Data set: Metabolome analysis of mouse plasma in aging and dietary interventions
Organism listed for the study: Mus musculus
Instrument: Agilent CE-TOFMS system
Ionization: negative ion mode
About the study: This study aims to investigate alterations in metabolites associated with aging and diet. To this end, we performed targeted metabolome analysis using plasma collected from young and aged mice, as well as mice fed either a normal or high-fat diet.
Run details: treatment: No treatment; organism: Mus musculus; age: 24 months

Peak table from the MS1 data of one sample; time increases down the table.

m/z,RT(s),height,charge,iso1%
118.964,1511,1.7e3,-,-
121.509,1511,1.7e3,-,-
682.020,1511,1.5e3,-,-
60.863,1512,2.7e3,-,-
120.357,1512,4.7e3,-,-
120.319,1514,4.9e3,-,-
92.191,1514,4.9e3,-,-
62.033,1514,2.5e3,-,-
118.154,1514,2.0e3,-,-
60.166,1514,7.2e3,-,-
58.793,1514,4.4e3,-,-
60.207,1515,6.4e3,-,-
120.281,1515,5.4e3,-,-
121.265,1515,2.2e3,-,-
58.687,1516,4.2e3,-,-
61.090,1516,3.1e3,-,-
60.836,1516,2.8e3,-,-
60.890,1516,2.7e3,-,-
121.137,1516,2.7e3,-,-
61.390,1516,2.0e3,-,-
77.022,1516,1.8e3,-,-
121.612,1516,1.5e3,-,-
60.148,1516,7.2e3,-,-
121.374,1516,2.0e3,-,-
121.586,1516,1.6e3,-,-
58.727,1517,4.2e3,-,-
61.226,1518,2.3e3,-,-
118.097,1518,1.9e3,-,-
58.981,1518,4.0e3,-,-
194.984,1518,2.2e3,-,-
118.059,1518,1.9e3,-,-
118.016,1518,1.9e3,-,-
118.654,1519,1.7e3,-,-
118.223,1520,2.0e3,-,-
106.025,1520,1.9e3,-,-
58.665,1520,4.1e3,-,-
121.489,1520,1.8e3,-,-
194.989,1521,2.3e3,-,-
123.993,1521,1.8e3,-,-
121.227,1522,2.2e3,-,-
